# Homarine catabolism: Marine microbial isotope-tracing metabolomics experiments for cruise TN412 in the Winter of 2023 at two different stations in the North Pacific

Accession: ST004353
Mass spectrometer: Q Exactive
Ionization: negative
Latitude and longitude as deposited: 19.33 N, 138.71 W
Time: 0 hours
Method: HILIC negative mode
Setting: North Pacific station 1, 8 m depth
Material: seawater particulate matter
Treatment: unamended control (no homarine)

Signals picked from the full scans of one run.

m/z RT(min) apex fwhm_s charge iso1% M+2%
82.040 21.03 6.7e5 18 - - -
122.035 21.09 1.2e6 9 - - -
76.987 21.09 1.1e6 4 - - -
136.051 21.09 1.1e6 55 - - -
95.024 21.09 8.8e5 18 1 5 -
107.024 21.09 8.0e5 27 - - -
108.019 21.17 6.6e5 80 - - -
105.045 21.19 1.1e6 16 - - -
82.029 21.22 1.1e6 15 - - -
122.035 21.24 1.2e6 32 - - -
81.045 21.24 9.3e5 35 - - -
123.055 21.25 6.5e5 67 - - -
121.051 21.54 7.6e5 16 - - -
132.983 21.68 7.8e5 33 - - -
82.029 21.72 1.1e6 14 - - -
107.024 21.72 7.0e5 23 - - -
95.024 21.72 6.8e5 7 - - -
95.024 21.83 7.6e5 9 - - -
61.987 21.88 6.6e5 5 - - -
82.029 21.94 1.2e6 15 - - -
121.051 21.94 8.5e5 26 1 9 -
132.056 21.96 2.1e6 88 - - -
136.051 21.96 1.4e6 17 - - -
95.024 21.96 9.1e5 6 - - -
130.040 21.96 8.7e5 73 - - -
107.024 21.96 8.6e5 14 - - -
133.051 21.96 7.6e5 32 - - -
93.008 21.96 6.6e5 9 - - -
86.024 22.02 7.1e5 75 - - -
76.987 22.05 1.1e6 31 - - -
61.987 22.06 6.4e5 20 - - -
132.983 22.08 8.0e5 18 - - -
106.040 22.13 1.1e7 127 1 5 -
107.035 22.13 3.9e6 85 - - -
91.029 22.13 2.7e6 88 - - -
145.051 22.13 1.3e6 85 1 10 -
66.009 22.13 1.2e6 69 - - -
134.035 22.13 1.1e6 83 - - -
120.056 22.13 1.1e6 71 - - -
105.045 22.13 1.1e6 23 - - -
131.035 22.13 9.5e5 30 - - -
121.051 22.13 9.4e5 29 - - -
81.045 22.13 9.1e5 20 - - -
90.009 22.13 8.9e5 27 - - -
118.040 22.13 8.4e5 101 - - -
124.051 22.13 7.5e5 87 - - -
93.008 22.13 7.1e5 33 - - -
108.019 22.13 6.5e5 14 - - -
157.051 22.13 6.1e5 40 - - -
121.040 22.13 5.8e5 20 1 8 18
136.051 22.25 1.4e6 14 - - -
82.029 22.25 1.2e6 15 - - -
163.062 22.25 1.1e6 86 1 8 -
107.024 22.25 9.8e5 10 - - -
61.987 22.33 6.1e5 6 - - -
175.062 22.36 6.3e5 36 - - -
65.013 22.37 2.3e6 85 - - -
76.987 22.37 1.0e6 3 - - -
130.040 22.37 7.3e5 16 - - -
136.051 22.39 1.3e6 14 1 9 -
82.029 22.39 1.2e6 8 - - -
81.045 22.39 9.3e5 18 - - -
107.024 22.39 9.2e5 18 - - -
110.035 22.39 8.4e5 55 - - -
82.040 22.39 8.1e5 84 - - -
65.997 22.39 7.9e5 15 - - -
108.019 22.39 6.4e5 15 - - -
98.024 22.39 6.2e5 32 1 6 -
61.987 22.43 6.4e5 19 - - -
92.024 22.47 1.7e6 126 - - -
123.055 22.47 7.3e5 39 - - -
121.040 22.47 6.4e5 23 1 10 -
159.067 22.47 6.0e5 40 - - -
105.045 22.48 1.1e6 20 - - -
150.066 22.48 6.8e5 40 - - -
132.983 22.71 8.0e5 13 - - -
61.987 22.71 7.1e5 12 - - -
93.008 22.78 5.9e5 8 - - -
81.045 22.79 8.0e5 13 - - -
121.051 22.79 7.7e5 36 - - -
130.040 22.79 7.1e5 28 1 7 -
133.051 22.79 6.5e5 29 - - -
105.045 22.84 8.4e5 28 - - -
90.009 22.84 7.5e5 12 - - -
93.008 22.84 5.9e5 6 - - -
90.009 22.93 6.3e5 29 - - -
132.056 22.95 1.3e6 20 - - -
81.045 22.96 7.0e5 38 - - -
86.024 22.96 6.3e5 34 - - -
61.995 23.09 4.2e6 4 - - -
90.970 23.18 7.2e5 65 - - -
74.993 23.20 3.4e6 507 - - -
132.983 23.23 9.0e5 27 - - -
132.983 23.37 9.2e5 28 - - -
121.040 23.41 6.4e5 20 - - -
76.987 23.43 1.9e6 7 - - -
65.013 23.43 1.7e6 28 - - -
66.009 23.43 1.2e6 88 - - -
95.024 23.43 9.9e5 24 - - -
73.016 23.43 7.8e5 17 - - -
108.019 23.43 7.3e5 58 1 6 -
93.008 23.43 6.8e5 10 - - -
111.019 23.43 6.3e5 21 - - -
99.019 23.43 6.0e5 30 - - -
132.056 23.44 9.2e5 42 - - -
65.997 23.44 7.5e5 26 - - -
105.045 23.44 6.9e5 23 - - -
124.051 23.44 6.1e5 84 - - -
107.024 23.48 9.8e5 19 - - -
81.045 23.55 6.4e5 4 1 5 -
81.045 23.63 6.1e5 10 - - -
95.024 23.74 9.8e5 7 - - -
99.019 23.74 7.1e5 6 - - -
105.045 23.74 6.4e5 7 - - -
111.019 23.74 6.1e5 9 - - -
68.013 23.80 3.5e6 40 - - -
86.024 23.80 1.1e6 39 - - -
65.997 23.80 9.1e5 16 - - -
96.008 23.80 7.1e5 14 1 5 -
111.019 23.80 7.0e5 9 1 5 -
109.040 23.82 4.1e6 89 - - -
136.051 23.82 1.4e6 40 1 8 -
107.024 23.82 1.1e6 29 - - -
81.045 23.82 7.2e5 38 - - -
121.040 23.82 6.9e5 30 - - -
140.965 23.94 1.2e6 15 1 13 14
107.036 23.95 1.1e6 6 - - -
180.958 23.97 1.8e6 13 - - -
246.930 24.02 1.4e6 18 1 13 17
108.019 24.02 1.1e6 11 - - -
312.902 24.03 7.7e5 12 - - -
250.921 24.05 7.1e5 17 - - -
352.895 24.05 6.5e5 17 1 25 -
418.866 24.05 6.4e5 18 1 23 -
283.906 24.05 6.0e5 16 2 23 -
336.889 24.06 1.4e6 15 2 21 -
303.903 24.06 1.2e6 16 - - -
76.987 24.11 5.6e6 4 - - -
73.016 24.11 4.7e6 4 - - -
65.013 24.11 2.0e6 39 - - -
122.035 24.11 2.0e6 88 - - -
92.024 24.11 1.5e6 6 - - -
107.024 24.11 1.4e6 10 - - -
82.029 24.11 1.4e6 31 - - -
74.024 24.11 1.3e6 65 - - -
65.997 24.11 1.3e6 15 - - -
105.045 24.11 8.1e5 62 - - -
93.008 24.11 7.0e5 55 - - -
83.024 24.13 6.3e6 56 - - -
68.013 24.13 5.3e6 16 - - -
98.024 24.13 2.0e6 35 - - -
111.019 24.13 1.2e6 14 - - -
96.008 24.13 1.2e6 15 - - -
156.012 24.14 5.0e6 521 - - -
166.957 24.15 1.0e7 46 - - -
96.987 24.15 3.3e6 15 - - -
356.885 24.15 1.5e6 22 - - -
442.852 24.15 9.0e5 18 1 20 -
356.904 24.15 8.3e5 36 - - -
462.850 24.17 1.2e6 21 - - -
548.817 24.17 9.7e5 39 - - -
184.967 24.22 5.3e6 42 - - -
272.922 24.22 3.3e6 38 - - -
76.987 24.23 5.9e6 4 - - -
107.024 24.23 1.4e6 9 - - -
495.837 24.23 1.3e6 40 - - -
97.040 24.23 1.0e6 41 - - -
568.812 24.23 8.9e5 16 - - -
123.019 24.23 7.3e5 13 - - -
73.016 24.25 3.1e6 6 - - -
91.029 24.28 2.5e6 53 - - -
378.886 24.28 1.3e6 33 - - -
121.040 24.28 1.0e6 12 - - -
119.024 24.28 8.3e5 9 - - -
90.009 24.28 6.8e5 8 - - -
739.761 24.28 6.7e5 21 - - -
348.388 24.31 3.5e6 32 - - -
96.987 24.31 3.3e6 13 - - -
296.919 24.31 8.7e5 28 - - -
162.959 24.32 6.3e7 42 1 1 1
229.935 24.32 1.7e6 38 - - -
113.035 24.32 9.1e5 15 - - -
610.824 24.32 7.5e5 19 - - -
431.868 24.32 7.0e5 13 - - -
580.813 24.32 6.8e5 27 - - -
268.925 24.34 1.8e7 35 - - -
202.952 24.34 2.4e6 34 - - -
621.818 24.34 1.2e6 8 - - -
441.864 24.34 1.1e6 32 - - -
674.800 24.34 9.8e5 9 - - -
256.927 24.34 9.6e5 34 - - -
568.835 24.34 9.2e5 16 - - -
402.885 24.34 6.2e5 5 - - -
508.837 24.34 6.1e5 30 - - -
855.725 24.34 6.0e5 25 - - -
590.816 24.35 1.6e6 29 - - -
663.807 24.35 9.3e5 23 - - -
716.789 24.35 7.4e5 10 - - -
76.987 24.37 5.7e6 7 - - -
362.892 24.41 7.8e5 27 - - -
296.908 24.41 7.2e5 38 - - -
702.792 24.41 6.6e5 19 - - -
420.864 24.41 6.3e5 24 - - -
792.243 24.41 6.2e5 13 2 79 -
144.975 24.43 1.6e7 30 1 3 -
401.871 24.43 4.5e6 32 - - -
484.851 24.43 3.4e6 32 1 7 -
754.083 24.43 1.9e6 22 - - -
739.260 24.43 1.4e6 18 - - -
760.752 24.43 1.3e6 24 - - -
560.817 24.43 9.4e5 26 - - -
772.747 24.43 7.2e5 10 - - -
813.734 24.43 6.9e5 27 - - -
769.770 24.43 6.7e5 11 - - -
684.109 24.43 6.2e5 13 - - -
710.119 24.43 6.1e5 10 - - -
473.860 24.43 6.0e5 9 - - -
694.807 24.43 5.8e5 12 - - -
537.833 24.44 1.3e6 10 - - -
190.954 24.44 1.2e6 35 - - -
84.990 24.44 6.1e5 33 - - -
824.726 24.46 1.4e7 26 1 10 -
685.775 24.46 8.1e6 22 - - -
654.788 24.46 3.8e6 26 - - -
526.827 24.46 3.7e6 26 - - -
791.740 24.46 3.2e6 22 - - -
368.384 24.46 2.9e6 31 - - -
613.800 24.46 2.7e6 22 1 24 -
802.740 24.46 2.4e6 19 - - -
613.299 24.46 2.1e6 25 - - -
666.281 24.46 1.9e6 24 2 82 -
707.769 24.46 1.5e6 23 - - -
80.011 24.46 1.5e6 45 - - -
686.277 24.46 1.4e6 19 - - -
749.762 24.46 1.2e6 9 - - -
271.938 24.46 9.6e5 17 - - -
655.289 24.46 8.4e5 15 - - -
100.001 24.46 7.5e5 25 - - -
377.902 24.46 7.3e5 9 - - -
732.428 24.46 7.2e5 14 - - -
161.975 24.46 7.0e5 19 - - -
866.716 24.46 6.0e5 25 - - -
400.868 24.47 8.2e7 32 - - -
228.932 24.47 6.3e7 39 - - -
334.897 24.47 5.1e7 33 1 4 -
294.904 24.47 4.6e7 35 1 4 -
347.886 24.47 3.5e7 31 1 5 -
367.882 24.47 3.5e7 30 - - -
100.985 24.47 2.3e7 35 - - -
506.833 24.47 1.6e7 32 1 7 -
559.815 24.47 1.2e7 26 - - -
718.762 24.47 1.2e7 25 1 10 -
665.780 24.47 9.6e6 24 1 16 -
546.825 24.47 8.8e6 30 - - -
632.793 24.47 8.2e6 22 - - -
738.758 24.47 5.0e6 25 - - -
96.987 24.47 3.5e6 4 - - -
683.440 24.47 2.5e6 22 - - -
601.805 24.47 2.4e6 29 - - -
696.776 24.47 2.2e6 22 - - -
560.317 24.47 2.0e6 19 - - -
789.404 24.47 1.8e6 16 - - -
877.708 24.47 1.5e6 19 - - -
580.312 24.47 1.5e6 23 - - -
767.415 24.47 1.4e6 14 - - -
230.936 24.47 1.1e6 38 - - -
661.451 24.47 9.5e5 7 - - -
683.775 24.47 9.2e5 14 - - -
311.931 24.47 8.9e5 15 - - -
754.417 24.47 8.5e5 7 - - -
780.760 24.47 6.9e5 12 - - -
873.378 24.47 6.6e5 21 - - -
746.755 24.47 6.6e5 9 - - -
527.330 24.47 6.4e5 22 - - -
206.950 24.49 4.9e6 38 - - -
453.851 24.49 4.3e6 29 - - -
188.939 24.50 2.4e7 44 1 2 1
122.967 24.50 2.4e7 46 - - -
440.861 24.50 2.2e7 33 - - -
312.915 24.50 6.0e6 32 - - -
140.977 24.50 5.4e6 41 - - -
844.723 24.50 2.0e6 24 1 20 -
648.118 24.50 1.1e6 11 - - -
897.706 24.50 7.9e5 11 - - -
205.966 24.50 7.7e5 21 - - -
825.228 24.50 6.8e5 11 - - -
165.973 24.50 6.3e5 21 - - -
612.797 24.52 2.6e7 29 - - -
579.810 24.52 8.7e6 23 - - -
771.744 24.52 4.2e6 22 - - -
314.900 24.52 4.1e6 30 - - -
401.370 24.52 3.8e6 29 - - -
732.093 24.52 2.1e6 19 - - -
652.790 24.52 1.9e6 28 - - -
643.797 24.52 1.5e6 12 - - -
295.405 24.52 1.2e6 23 - - -
336.901 24.52 1.0e6 31 - - -
686.778 24.52 8.4e5 22 - - -
547.829 24.52 6.9e5 24 - - -
454.352 24.52 6.7e5 11 2 74 -
76.987 24.53 3.4e6 4 - - -
73.016 24.53 2.2e6 4 - - -
368.885 24.53 1.7e6 28 - - -
633.294 24.53 1.5e6 25 2 74 -
719.263 24.53 1.4e6 12 - - -
838.057 24.53 1.1e6 21 - - -
860.047 24.53 9.7e5 13 - - -
772.246 24.53 7.7e5 21 - - -
689.452 24.53 6.9e5 5 - - -
719.096 24.53 6.2e5 24 3 125 -
515.832 24.55 1.1e6 17 2 31 -
758.752 24.55 6.5e5 22 - - -
822.753 24.55 6.1e5 22 - - -
402.872 24.56 1.2e6 32 - - -
83.024 24.58 6.1e6 48 1 4 -
68.013 24.58 4.7e6 41 1 4 -
65.997 24.58 1.3e6 12 - - -
86.024 24.58 1.3e6 50 - - -
96.008 24.58 9.9e5 16 - - -
85.003 24.58 5.8e5 48 - - -
106.040 24.59 4.1e6 38 - - -
109.040 24.59 3.2e6 6 - - -
389.872 24.61 1.5e6 44 - - -
303.903 24.61 1.1e6 14 2 27 -
409.867 24.62 1.3e6 21 2 26 -
95.024 24.64 1.5e6 59 - - -
137.035 24.64 8.6e5 35 - - -
442.852 24.64 7.9e5 17 - - -
69.008 24.64 7.4e5 30 - - -
61.996 24.64 6.1e5 33 - - -
352.895 24.64 5.8e5 16 - - -
75.008 24.65 9.6e5 49 - - -
250.921 24.65 6.8e5 12 - - -
312.902 24.68 6.6e5 15 1 24 -
418.867 24.68 6.2e5 14 - - -
61.995 24.70 5.3e6 41 - - -
180.958 24.70 1.5e6 17 - - -
246.930 24.72 1.4e6 14 1 13 13
110.035 24.73 6.2e5 17 - - -
95.024 24.79 1.3e6 13 - - -
125.035 24.79 1.0e6 45 - - -
74.993 24.81 1.6e6 10 - - -
66.009 24.90 1.0e6 18 - - -
122.035 24.92 1.8e6 20 - - -
74.993 24.93 2.0e6 10 - - -
108.019 24.93 8.6e5 10 - - -
116.959 24.95 3.8e6 6 - - -
109.040 24.95 3.8e6 22 - - -
72.969 24.95 1.5e6 6 - - -
136.051 24.95 1.4e6 48 - - -
107.024 24.95 1.3e6 38 - - -
86.024 24.95 1.2e6 14 - - -
82.029 24.95 1.1e6 14 - - -
125.035 24.95 1.1e6 4 - - -
99.019 24.95 9.5e5 30 - - -
96.008 24.95 8.3e5 18 - - -
97.040 24.95 7.5e5 8 - - -
113.035 24.95 7.5e5 7 - - -
